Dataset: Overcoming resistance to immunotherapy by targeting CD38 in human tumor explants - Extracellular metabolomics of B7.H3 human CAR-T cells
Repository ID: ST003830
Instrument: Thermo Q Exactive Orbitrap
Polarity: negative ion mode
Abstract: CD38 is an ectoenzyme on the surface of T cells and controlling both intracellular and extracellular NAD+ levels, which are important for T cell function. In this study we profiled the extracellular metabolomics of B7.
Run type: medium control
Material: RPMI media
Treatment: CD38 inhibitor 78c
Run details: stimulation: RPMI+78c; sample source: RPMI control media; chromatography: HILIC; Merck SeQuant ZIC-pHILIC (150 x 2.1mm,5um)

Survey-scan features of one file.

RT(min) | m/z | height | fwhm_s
5.51 | 180.103 | 3.9e5 | 6
5.51 | 127.004 | 3.7e5 | 17
5.51 | 190.051 | 3.4e5 | 21
5.51 | 329.981 | 3.0e5 | 11
5.51 | 277.140 | 2.5e5 | 11
5.51 | 132.868 | 2.5e5 | 11
5.53 | 263.022 | 2.1e6 | 23
5.53 | 103.015 | 1.2e6 | 13
5.53 | 283.163 | 8.5e5 | 17
5.53 | 162.960 | 5.0e5 | 29
5.53 | 199.072 | 4.7e5 | 55
5.53 | 154.051 | 4.5e5 | 22
5.53 | 226.075 | 3.0e5 | 14
5.53 | 317.101 | 2.5e5 | 15
5.55 | 130.048 | 1.1e6 | 8
5.55 | 130.070 | 8.6e5 | 8
5.55 | 136.101 | 7.8e5 | 14
5.55 | 130.125 | 7.6e5 | 7
5.55 | 130.104 | 7.6e5 | 16
5.55 | 165.040 | 7.1e5 | 38
5.55 | 150.023 | 4.4e5 | 20
5.55 | 228.099 | 4.3e5 | 22
5.55 | 357.046 | 3.4e5 | 28
5.57 | 131.092 | 9.7e5 | 16
5.57 | 289.056 | 3.4e5 | 25
5.57 | 149.994 | 3.0e5 | 39
5.57 | 176.028 | 3.0e5 | 15
5.57 | 188.078 | 3.0e5 | 17
5.59 | 146.046 | 2.2e6 | 47
5.59 | 390.157 | 4.4e5 | 10
5.59 | 256.046 | 3.5e5 | 57
5.59 | 88.040 | 3.2e5 | 77
5.59 | 232.134 | 3.1e5 | 21
5.59 | 230.086 | 2.9e5 | 20
5.61 | 198.150 | 2.4e6 | 16
5.61 | 237.124 | 2.3e6 | 113
5.61 | 154.947 | 2.3e6 | 5
5.61 | 187.048 | 1.1e6 | 8
5.61 | 224.092 | 9.9e5 | 17
5.61 | 217.052 | 9.2e5 | 9
5.61 | 130.046 | 7.9e5 | 5
5.61 | 242.139 | 7.5e5 | 20
5.61 | 173.957 | 5.9e5 | 8
5.61 | 294.179 | 5.8e5 | 172
5.61 | 194.939 | 5.3e5 | 8
5.61 | 236.105 | 4.6e5 | 72
5.61 | 289.037 | 4.2e5 | 6
5.61 | 174.954 | 3.6e5 | 5
5.61 | 216.056 | 3.4e5 | 6
5.61 | 291.053 | 3.0e5 | 7
5.61 | 156.066 | 2.9e5 | 78
5.61 | 145.052 | 2.8e5 | 10
5.61 | 171.067 | 2.5e5 | 5
5.61 | 89.046 | 2.4e5 | 17
5.62 | 131.036 | 5.0e5 | 6
5.62 | 243.067 | 4.0e5 | 20
5.64 | 116.959 | 2.5e5 | 40
5.66 | 174.077 | 2.5e5 | 23
5.66 | 96.985 | 2.4e5 | 23
5.68 | 135.066 | 2.7e5 | 3
5.70 | 116.035 | 4.0e5 | 28
5.72 | 201.057 | 1.6e6 | 23
5.72 | 89.021 | 8.8e5 | 6
5.74 | 310.096 | 6.7e5 | 80
5.74 | 200.061 | 4.2e5 | 20
5.76 | 89.047 | 3.0e5 | 17
5.80 | 187.032 | 5.6e5 | 34
5.80 | 156.103 | 4.4e5 | 47
5.82 | 281.150 | 2.8e5 | 45
5.82 | 133.031 | 2.5e5 | 17
5.84 | 128.072 | 6.3e5 | 55
5.84 | 233.083 | 2.9e5 | 25
5.87 | 333.091 | 4.9e5 | 30
5.87 | 194.905 | 3.3e5 | 20
5.89 | 130.069 | 5.4e5 | 11
5.89 | 130.097 | 5.1e5 | 17
5.89 | 372.970 | 4.7e5 | 24
5.89 | 256.028 | 4.1e5 | 38
5.89 | 111.020 | 3.6e5 | 28
5.89 | 276.044 | 2.8e5 | 11
5.91 | 201.040 | 5.5e5 | 21
5.93 | 130.083 | 2.0e6 | 15
5.93 | 130.127 | 8.5e5 | 16
5.93 | 261.078 | 5.6e5 | 20
5.93 | 130.105 | 4.3e5 | 17
5.93 | 192.001 | 3.6e5 | 46
5.95 | 132.091 | 2.1e6 | 20
5.95 | 130.095 | 9.5e5 | 18
5.95 | 294.993 | 8.3e5 | 23
5.95 | 71.014 | 7.7e5 | 49
5.95 | 170.079 | 6.3e5 | 16
5.95 | 267.073 | 4.0e5 | 15
5.95 | 130.050 | 4.0e5 | 6
5.95 | 130.100 | 3.9e5 | 16
5.95 | 189.004 | 3.6e5 | 26
5.95 | 409.025 | 3.3e5 | 15
5.95 | 272.972 | 2.7e5 | 22
5.95 | 336.898 | 2.6e5 | 17
5.95 | 157.050 | 2.5e5 | 22
5.97 | 288.985 | 1.8e6 | 22
5.97 | 244.063 | 1.4e6 | 44
5.97 | 121.029 | 7.3e5 | 87
5.97 | 287.989 | 3.9e5 | 33
5.97 | 170.997 | 3.3e5 | 34
5.99 | 130.048 | 7.8e5 | 8
5.99 | 366.963 | 4.6e5 | 21
5.99 | 271.974 | 4.3e5 | 21
5.99 | 246.033 | 3.9e5 | 36
5.99 | 206.067 | 3.2e5 | 31
5.99 | 351.019 | 2.9e5 | 13
5.99 | 215.067 | 2.8e5 | 17
5.99 | 199.061 | 2.4e5 | 22
6.01 | 155.001 | 9.5e5 | 18
6.01 | 132.094 | 9.0e5 | 21
6.01 | 178.072 | 7.2e5 | 15
6.01 | 293.996 | 2.6e5 | 14
6.01 | 212.090 | 2.5e5 | 23
6.01 | 99.020 | 2.4e5 | 38
6.01 | 170.046 | 2.4e5 | 22
6.03 | 116.071 | 1.5e6 | 17
6.03 | 261.061 | 5.8e5 | 49
6.03 | 237.005 | 4.6e5 | 17
6.03 | 130.098 | 3.5e5 | 18
6.03 | 132.868 | 2.9e5 | 17
6.05 | 262.097 | 1.2e6 | 14
6.05 | 403.068 | 6.0e5 | 31
6.05 | 348.952 | 5.8e5 | 20
6.05 | 269.050 | 4.8e5 | 8
6.05 | 347.027 | 3.4e5 | 10
6.06 | 226.996 | 1.4e6 | 20
6.06 | 269.978 | 9.6e5 | 32
6.06 | 198.040 | 8.5e5 | 34
6.06 | 176.092 | 5.4e5 | 15
6.06 | 344.976 | 5.3e5 | 21
6.06 | 228.993 | 4.7e5 | 21
6.06 | 161.009 | 4.6e5 | 32
6.06 | 231.050 | 3.8e5 | 30
6.06 | 242.102 | 2.9e5 | 21
6.06 | 230.086 | 2.7e5 | 38
6.06 | 367.068 | 2.6e5 | 15
6.06 | 246.061 | 2.4e5 | 17
6.08 | 302.000 | 5.9e5 | 28
6.10 | 365.089 | 2.7e5 | 11
6.10 | 390.067 | 2.7e5 | 17
6.12 | 187.048 | 2.1e6 | 47
6.12 | 172.025 | 1.3e6 | 37
6.12 | 89.028 | 6.6e5 | 5
6.12 | 190.035 | 3.9e5 | 39
6.12 | 141.019 | 2.9e5 | 14
6.14 | 337.041 | 1.0e6 | 24
6.14 | 99.009 | 7.5e5 | 34
6.14 | 114.024 | 6.4e5 | 39
6.14 | 301.020 | 5.2e5 | 38
6.14 | 243.031 | 4.6e5 | 36
6.14 | 261.042 | 4.3e5 | 45
6.14 | 177.040 | 4.1e5 | 32
6.14 | 320.161 | 2.4e5 | 6
6.16 | 275.057 | 8.9e5 | 36
6.16 | 327.100 | 5.6e5 | 32
6.16 | 375.074 | 3.0e5 | 15
6.16 | 245.066 | 2.4e5 | 28
6.18 | 130.083 | 7.3e5 | 7
6.18 | 219.077 | 5.1e5 | 56
6.18 | 89.001 | 2.8e5 | 10
6.20 | 91.028 | 1.0e6 | 65
6.20 | 201.039 | 3.0e5 | 10
6.20 | 112.988 | 3.0e5 | 17
6.22 | 192.998 | 1.3e6 | 48
6.24 | 128.030 | 9.3e5 | 13
6.24 | 203.072 | 3.2e5 | 21
6.24 | 277.056 | 2.7e5 | 26
6.24 | 203.092 | 2.4e5 | 14
6.26 | 191.019 | 1.5e6 | 39
6.26 | 225.064 | 1.3e6 | 20
6.26 | 288.040 | 1.3e6 | 7
6.26 | 246.066 | 7.3e5 | 21
6.26 | 359.079 | 6.0e5 | 34
6.26 | 285.085 | 3.0e5 | 21
6.26 | 204.079 | 2.8e5 | 17
6.26 | 288.052 | 2.7e5 | 17
6.26 | 307.067 | 2.6e5 | 33
6.28 | 364.052 | 1.0e6 | 26
6.28 | 429.153 | 4.3e5 | 15
6.28 | 133.031 | 3.0e5 | 39
6.29 | 116.050 | 1.0e6 | 17
6.29 | 385.024 | 6.0e5 | 18
6.29 | 142.066 | 4.0e5 | 16
6.31 | 189.046 | 1.7e6 | 30
6.31 | 354.107 | 9.8e5 | 18
6.31 | 233.030 | 7.4e5 | 33
6.31 | 100.040 | 5.8e5 | 25
6.31 | 211.008 | 4.3e5 | 34
6.31 | 163.025 | 3.4e5 | 33
6.31 | 367.014 | 2.8e5 | 26
6.31 | 306.083 | 2.8e5 | 23
6.31 | 340.070 | 2.7e5 | 17
6.31 | 148.050 | 2.4e5 | 18
6.33 | 158.061 | 3.8e5 | 32
6.33 | 149.043 | 2.7e5 | 8
6.35 | 201.088 | 8.1e5 | 14
6.35 | 187.050 | 7.2e5 | 30
6.35 | 130.083 | 3.3e5 | 8
6.37 | 187.033 | 1.2e6 | 25
6.37 | 128.030 | 1.1e6 | 5
6.37 | 319.077 | 5.9e5 | 23
6.37 | 257.077 | 4.3e5 | 30
6.37 | 322.040 | 3.8e5 | 18
6.41 | 187.053 | 4.2e5 | 13
6.41 | 201.039 | 2.4e5 | 12
6.41 | 293.068 | 2.3e5 | 13
6.43 | 128.041 | 4.7e5 | 32
6.43 | 299.068 | 4.4e5 | 22
6.43 | 152.002 | 2.4e5 | 33
6.43 | 127.997 | 2.3e5 | 14
6.45 | 147.047 | 5.8e5 | 6
6.45 | 107.036 | 5.2e5 | 5
6.45 | 131.035 | 3.0e5 | 5
6.45 | 148.051 | 2.3e5 | 8
6.47 | 89.027 | 8.8e5 | 14
6.47 | 187.034 | 5.6e5 | 12
6.49 | 94.980 | 2.0e6 | 13
6.49 | 225.024 | 1.4e6 | 13
6.49 | 323.041 | 4.7e5 | 14
6.49 | 283.068 | 3.0e5 | 36
6.49 | 303.001 | 2.5e5 | 17
6.51 | 128.030 | 9.8e5 | 8
6.51 | 251.094 | 4.2e5 | 9
6.51 | 301.041 | 3.0e5 | 20
6.51 | 280.063 | 2.8e5 | 28
6.51 | 349.125 | 2.7e5 | 14
6.51 | 224.028 | 2.6e5 | 14
6.51 | 366.039 | 2.3e5 | 38
6.54 | 142.998 | 1.3e6 | 7
6.54 | 236.004 | 6.5e5 | 41
6.56 | 242.078 | 2.5e6 | 15
6.56 | 147.047 | 5.8e5 | 12
6.56 | 430.084 | 2.6e5 | 25
6.58 | 128.031 | 9.4e5 | 14
6.62 | 159.015 | 3.5e5 | 45
6.62 | 232.020 | 3.2e5 | 27
6.66 | 202.119 | 3.8e5 | 19
6.68 | 128.030 | 7.3e5 | 16
6.70 | 131.090 | 1.6e6 | 6
6.70 | 270.101 | 4.1e5 | 57
6.76 | 155.001 | 1.4e6 | 60
6.78 | 153.030 | 2.4e5 | 17
6.79 | 99.006 | 5.2e5 | 49
6.79 | 307.112 | 3.2e5 | 6
6.83 | 306.057 | 3.6e5 | 14
6.87 | 357.938 | 2.8e5 | 22
6.93 | 146.082 | 7.4e5 | 17
6.95 | 209.949 | 2.1e6 | 13
6.95 | 116.071 | 1.4e6 | 5
6.95 | 275.995 | 3.5e5 | 17
6.95 | 339.927 | 3.5e5 | 23
6.95 | 240.902 | 3.2e5 | 13
6.95 | 243.899 | 2.4e5 | 14
6.97 | 257.986 | 1.9e6 | 21
6.97 | 131.090 | 9.6e5 | 46
6.97 | 203.023 | 3.2e5 | 17
6.99 | 141.017 | 1.2e6 | 36
7.03 | 201.025 | 2.0e6 | 23
7.03 | 123.902 | 2.7e5 | 38
7.05 | 341.120 | 4.1e5 | 12
7.07 | 364.037 | 7.4e5 | 8
7.09 | 278.124 | 2.4e6 | 10
7.09 | 302.051 | 2.2e6 | 6
7.09 | 142.998 | 1.9e6 | 14
7.09 | 408.090 | 1.6e6 | 5
7.09 | 430.084 | 1.4e6 | 5
7.09 | 210.038 | 1.2e6 | 8
7.09 | 171.077 | 1.2e6 | 9
7.09 | 188.092 | 1.1e6 | 8
7.09 | 227.960 | 6.4e5 | 7
7.09 | 302.000 | 6.2e5 | 8
7.09 | 270.046 | 5.8e5 | 8
7.09 | 230.067 | 3.7e5 | 9
7.10 | 295.033 | 1.4e6 | 7
7.10 | 246.061 | 1.3e6 | 8
7.10 | 163.024 | 8.9e5 | 7
7.10 | 227.067 | 7.9e5 | 8
7.10 | 439.090 | 7.4e5 | 7
7.10 | 216.051 | 6.7e5 | 6
7.10 | 177.040 | 6.6e5 | 15
7.10 | 324.033 | 6.4e5 | 8
7.10 | 293.114 | 6.3e5 | 6
7.10 | 201.113 | 6.1e5 | 8
7.10 | 188.056 | 4.7e5 | 9
7.10 | 321.091 | 4.6e5 | 6
7.10 | 221.066 | 4.4e5 | 21
7.10 | 218.066 | 3.9e5 | 9
7.10 | 339.068 | 3.9e5 | 8
7.10 | 230.103 | 3.3e5 | 9
7.10 | 211.072 | 3.0e5 | 14
7.10 | 361.058 | 3.0e5 | 8
7.10 | 91.739 | 2.6e5 | 10
7.12 | 291.035 | 2.6e6 | 8
7.12 | 144.030 | 2.5e6 | 6
7.12 | 153.067 | 2.5e6 | 7
7.12 | 165.066 | 1.9e6 | 7
7.12 | 146.046 | 1.7e6 | 8
7.12 | 259.129 | 1.4e6 | 10
7.12 | 265.056 | 1.4e6 | 6
7.12 | 126.019 | 1.3e6 | 6
7.12 | 215.067 | 1.1e6 | 11
7.12 | 131.010 | 1.0e6 | 6
7.12 | 156.030 | 9.9e5 | 5
7.12 | 151.051 | 9.7e5 | 7
7.12 | 417.067 | 9.4e5 | 7
7.12 | 248.077 | 8.6e5 | 7
7.12 | 275.057 | 8.4e5 | 3
7.12 | 141.019 | 8.3e5 | 15
7.12 | 319.047 | 8.2e5 | 5
7.12 | 292.082 | 7.5e5 | 6
7.12 | 274.056 | 7.2e5 | 30
7.12 | 135.056 | 7.1e5 | 9
7.12 | 83.014 | 6.6e5 | 8
7.12 | 251.003 | 6.0e5 | 6
7.12 | 152.035 | 5.9e5 | 8
7.12 | 228.087 | 5.8e5 | 8
7.12 | 152.083 | 5.8e5 | 8
7.12 | 73.029 | 5.7e5 | 8
7.12 | 363.056 | 5.2e5 | 6
7.12 | 196.061 | 5.1e5 | 9
7.12 | 301.056 | 4.8e5 | 6
7.12 | 228.051 | 4.0e5 | 11
7.12 | 365.135 | 3.9e5 | 10
7.12 | 169.087 | 3.7e5 | 9
7.12 | 199.072 | 3.4e5 | 13
7.12 | 273.042 | 3.1e5 | 8
7.14 | 176.002 | 2.2e6 | 7
7.14 | 128.073 | 1.7e6 | 9
7.14 | 365.036 | 1.7e6 | 9
7.14 | 335.061 | 1.5e6 | 15
7.14 | 193.035 | 1.3e6 | 8
7.14 | 139.999 | 1.3e6 | 5
7.14 | 128.052 | 1.2e6 | 6
7.14 | 226.083 | 1.1e6 | 7
7.14 | 128.044 | 1.1e6 | 8
7.14 | 71.014 | 1.0e6 | 22
7.14 | 191.030 | 9.7e5 | 10
7.14 | 140.986 | 8.0e5 | 3
7.14 | 331.067 | 7.8e5 | 16
7.14 | 183.077 | 7.7e5 | 7
7.14 | 150.067 | 7.4e5 | 9
7.14 | 114.019 | 7.2e5 | 8
7.14 | 103.040 | 5.9e5 | 9
7.14 | 109.040 | 5.7e5 | 9
7.14 | 213.040 | 5.3e5 | 8
7.14 | 235.046 | 5.1e5 | 5
7.14 | 377.072 | 4.4e5 | 6
7.14 | 170.009 | 4.3e5 | 5
7.14 | 389.053 | 3.9e5 | 5
7.14 | 243.050 | 3.8e5 | 11
7.14 | 122.024 | 3.7e5 | 29
7.14 | 137.024 | 3.5e5 | 17
7.14 | 88.988 | 3.4e5 | 10
7.16 | 168.077 | 1.7e6 | 10
7.16 | 277.056 | 1.5e6 | 11
7.16 | 203.036 | 1.0e6 | 6
7.16 | 127.004 | 9.3e5 | 17
7.16 | 329.051 | 8.6e5 | 9
7.16 | 123.056 | 8.6e5 | 10
7.16 | 149.045 | 8.5e5 | 7
7.16 | 286.056 | 8.5e5 | 8
7.16 | 203.019 | 7.5e5 | 9
7.16 | 142.014 | 7.4e5 | 6
7.16 | 285.025 | 6.4e5 | 8
7.16 | 198.040 | 5.7e5 | 10
7.16 | 247.045 | 4.4e5 | 14
7.16 | 292.067 | 3.9e5 | 15
7.16 | 339.122 | 3.7e5 | 10
7.18 | 180.033 | 1.3e6 | 9
7.18 | 383.046 | 1.2e6 | 7
7.18 | 155.001 | 1.2e6 | 10
7.18 | 257.986 | 9.0e5 | 7
7.18 | 317.018 | 8.2e5 | 5
7.18 | 98.025 | 7.2e5 | 78
7.18 | 155.046 | 7.1e5 | 8
7.18 | 330.063 | 6.4e5 | 13
7.18 | 197.056 | 5.7e5 | 9
7.18 | 169.014 | 5.5e5 | 13
7.18 | 110.024 | 4.6e5 | 18
7.18 | 137.104 | 3.9e5 | 37
7.18 | 171.041 | 3.5e5 | 11
7.18 | 121.082 | 3.1e5 | 11
7.18 | 239.019 | 2.9e5 | 35
7.18 | 212.056 | 2.7e5 | 5
7.18 | 212.017 | 2.5e5 | 5
7.20 | 199.024 | 2.1e6 | 9
7.20 | 146.966 | 1.1e6 | 7
7.20 | 158.014 | 8.4e5 | 5
7.20 | 289.056 | 7.5e5 | 14
7.20 | 301.067 | 4.1e5 | 9
7.20 | 211.024 | 3.3e5 | 11
7.20 | 158.082 | 3.0e5 | 13
7.20 | 178.072 | 2.8e5 | 9
7.22 | 200.020 | 1.2e6 | 9
7.22 | 245.030 | 7.8e5 | 20
7.22 | 339.104 | 6.7e5 | 9
